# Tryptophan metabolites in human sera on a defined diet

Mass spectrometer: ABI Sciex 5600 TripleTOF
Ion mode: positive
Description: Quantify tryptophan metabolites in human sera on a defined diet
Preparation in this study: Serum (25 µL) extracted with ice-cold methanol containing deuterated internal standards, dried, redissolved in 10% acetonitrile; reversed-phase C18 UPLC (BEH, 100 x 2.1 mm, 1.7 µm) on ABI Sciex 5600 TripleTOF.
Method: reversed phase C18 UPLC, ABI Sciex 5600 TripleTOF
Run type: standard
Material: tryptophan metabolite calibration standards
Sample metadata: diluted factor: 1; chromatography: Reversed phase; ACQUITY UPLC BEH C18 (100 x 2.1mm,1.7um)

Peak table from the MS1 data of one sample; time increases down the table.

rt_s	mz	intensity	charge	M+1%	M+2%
1150	65.970	8.2e1	-	-	-
1150	55.984	6.4e1	-	-	-
1150	87.943	6.3e1	-	-	-
1152	98.000	1.6e2	-	-	-
1152	179.126	9.7e1	-	-	-
1152	141.085	9.1e1	-	-	-
1152	125.104	9.0e1	-	-	-
1152	115.018	8.2e1	-	-	-
1152	121.077	5.3e1	-	-	-
1155	91.021	1.3e2	-	-	-
1155	429.291	9.8e1	-	-	-
1155	74.066	8.5e1	-	-	-
1155	198.962	8.4e1	-	-	-
1155	80.947	7.6e1	-	-	-
1155	101.069	7.6e1	-	-	-
1155	251.155	7.5e1	-	-	-
1155	111.020	6.3e1	-	-	-
1155	54.500	5.2e1	-	-	-
1155	64.009	4.0e1	-	-	-
1157	367.346	2.1e2	-	-	-
1157	236.198	1.9e2	-	-	-
1157	151.127	1.9e2	-	-	-
1157	125.980	1.8e2	-	-	-
1157	191.044	1.6e2	-	-	-
1157	156.908	1.6e2	-	-	-
1157	185.005	1.5e2	-	-	-
1157	109.976	1.5e2	-	-	-
1157	195.160	1.3e2	-	-	-
1157	119.098	1.3e2	-	-	-
1157	149.076	1.2e2	-	-	-
1157	261.182	1.1e2	-	-	-
1157	107.095	1.1e2	-	-	-
1157	183.092	1.1e2	-	-	-
1157	273.206	1.0e2	-	-	-
1157	383.346	9.3e1	-	-	-
1157	355.153	8.9e1	-	-	-
1157	155.988	7.9e1	-	-	-
1157	113.071	7.7e1	-	-	-
1157	105.043	6.5e1	-	-	-
1157	166.106	6.1e1	-	-	-
1159	116.982	9.4e1	-	-	-
1159	163.129	8.9e1	-	-	-
1159	215.115	7.5e1	-	-	-
1159	67.939	5.7e1	-	-	-
1159	87.051	3.9e1	-	-	-
1162	137.978	2.2e2	-	-	-
1162	309.243	2.0e2	-	-	-
1162	283.214	1.6e2	-	-	-
1162	197.939	1.4e2	-	-	-
1162	174.100	9.9e1	-	-	-
1162	224.095	7.9e1	-	-	-
1162	143.094	7.4e1	-	-	-
1162	81.076	6.7e1	-	-	-
1162	113.952	6.3e1	-	-	-
1164	183.984	6.4e1	-	-	-
1166	197.102	2.0e2	-	-	-
1166	268.140	1.7e2	-	-	-
1166	201.910	1.5e2	-	-	-
1166	301.181	1.4e2	-	-	-
1166	137.110	8.9e1	-	-	-
1166	135.057	7.9e1	-	-	-
1166	226.939	6.8e1	-	-	-
1168	83.004	8.0e1	-	-	-
1168	88.021	6.9e1	-	-	-
1173	138.991	2.4e2	-	-	-
1173	137.076	1.1e2	-	-	-
1173	351.351	9.0e1	-	-	-
1173	203.075	7.0e1	-	-	-
1173	86.103	5.5e1	-	-	-
1173	122.032	5.3e1	-	-	-
1175	192.961	1.6e2	-	-	-
1175	245.884	1.2e2	-	-	-
1175	128.093	1.2e2	-	-	-
1178	218.892	2.4e2	-	-	-
1178	239.119	2.3e2	-	-	-
1178	81.944	2.2e2	-	-	-
1178	313.185	1.8e2	-	-	-
1178	173.998	1.4e2	-	-	-
1178	176.992	1.2e2	-	-	-
1178	393.347	7.7e1	-	-	-
1178	304.927	6.4e1	-	-	-
1178	165.107	6.1e1	-	-	-
1180	259.924	1.9e2	-	-	-
1180	210.962	1.6e2	-	-	-
1180	187.082	1.4e2	-	-	-
1180	197.934	1.4e2	-	-	-
1180	206.046	1.3e2	-	-	-
1180	139.006	1.3e2	-	-	-
1180	195.141	1.3e2	-	-	-
1180	213.911	1.3e2	-	-	-
1180	163.091	9.2e1	-	-	-
1180	211.133	6.6e1	-	-	-
1180	135.001	6.3e1	-	-	-
1180	120.035	5.9e1	-	-	-
1180	89.514	5.3e1	-	-	-
1182	217.030	1.1e2	-	-	-
1182	80.999	5.2e1	-	-	-
1185	246.966	1.8e2	-	-	-
1194	187.078	1.8e2	-	-	-
